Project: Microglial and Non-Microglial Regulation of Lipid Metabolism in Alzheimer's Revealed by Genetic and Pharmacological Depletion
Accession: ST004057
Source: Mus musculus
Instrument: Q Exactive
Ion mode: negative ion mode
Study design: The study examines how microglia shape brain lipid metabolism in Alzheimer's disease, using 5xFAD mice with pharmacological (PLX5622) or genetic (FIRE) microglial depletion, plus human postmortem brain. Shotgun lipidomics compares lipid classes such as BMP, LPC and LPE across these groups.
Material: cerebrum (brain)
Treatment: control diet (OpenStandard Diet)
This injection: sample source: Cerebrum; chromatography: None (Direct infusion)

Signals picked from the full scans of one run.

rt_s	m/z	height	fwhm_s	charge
217	791.928	2.4e4	18	-
217	711.364	1.9e4	10	-
217	591.461	1.8e4	10	-
217	657.532	1.6e4	7	-
217	959.865	1.5e4	8	-
217	875.428	1.3e4	5	-
217	984.936	1.2e4	8	-
217	856.506	1.2e4	3	-
218	748.985	2.2e4	8	2
218	811.895	1.8e4	10	-
219	866.922	1.5e4	6	-
219	952.946	1.5e4	9	-
219	951.423	1.1e4	5	-
219	591.949	3.0e4	12	-
219	832.605	2.0e4	3	-
219	812.533	2.0e4	8	-
219	878.892	1.7e4	13	-
219	982.840	1.6e4	7	-
219	668.961	1.5e4	10	-
219	855.499	1.4e4	4	-
219	664.346	1.4e4	10	-
219	787.852	1.4e4	6	-
219	578.912	1.4e4	3	-
219	807.931	1.2e4	5	-
219	827.940	9.7e3	9	-
220	720.857	3.3e4	8	-
220	737.995	2.7e4	10	-
220	924.920	2.4e4	10	-
220	630.958	2.1e4	9	-
220	851.428	1.9e4	7	-
220	887.607	1.5e4	7	-
220	974.828	1.5e4	15	-
220	727.001	1.3e4	4	-
220	986.886	1.0e4	7	-
220	805.576	3.5e4	7	-
220	833.927	3.3e4	11	-
220	971.940	3.1e4	11	-
220	786.563	2.6e4	3	-
220	736.483	2.6e4	4	2
220	844.560	2.2e4	10	-
220	772.483	1.9e4	10	-
220	842.426	1.9e4	25	-
220	743.940	1.9e4	11	-
220	831.535	1.8e4	6	-
220	752.846	1.7e4	11	-
220	674.947	1.5e4	9	-
220	593.951	1.4e4	13	-
220	852.953	1.4e4	5	-
220	992.862	1.2e4	4	-
220	894.887	1.2e4	5	-
220	614.462	1.1e4	4	-
221	609.451	1.6e4	3	-
221	842.588	1.0e4	3	-
225	609.452	9.7e3	5	-
225	784.483	8.3e3	3	-
226	994.881	1.1e4	4	-
226	578.912	9.1e3	6	-
226	758.495	6.2e3	4	-
226	677.446	1.1e4	6	-
226	826.877	1.0e4	8	-
226	745.904	6.8e3	4	-
227	884.425	1.0e4	4	-
227	876.873	9.8e3	4	-
227	695.906	9.7e3	3	-
227	659.439	8.6e3	6	-
227	819.514	8.4e3	10	-
227	760.985	1.5e4	9	-
227	834.484	9.8e3	4	-
227	977.930	9.2e3	9	-
227	813.581	7.8e3	3	-
229	788.523	1.5e4	5	-
230	916.918	1.3e4	10	-
230	959.865	1.1e4	12	-
230	693.943	1.1e4	4	-
230	969.943	1.0e4	5	-
230	797.546	1.0e4	9	-
230	842.948	9.2e3	4	-
230	828.896	8.4e3	7	-
231	786.562	2.6e4	3	-
231	769.532	2.4e4	4	-
231	832.605	2.1e4	3	-
231	905.619	2.0e4	4	-
231	948.859	1.9e4	3	-
231	834.560	1.6e4	15	-
231	961.884	1.5e4	6	-
231	657.532	1.4e4	9	-
231	772.484	1.4e4	4	-
231	841.531	1.4e4	10	-
231	587.502	1.3e4	5	-
231	765.307	1.2e4	4	-
231	845.644	1.2e4	8	-
231	795.441	1.1e4	10	-
231	811.895	1.1e4	3	-
231	659.383	1.0e4	8	-
231	658.442	1.0e4	6	-
231	745.556	1.0e4	8	-
231	967.922	1.0e4	9	-
231	796.986	9.8e3	3	-
231	723.476	9.5e3	9	2
231	670.957	9.2e3	3	-
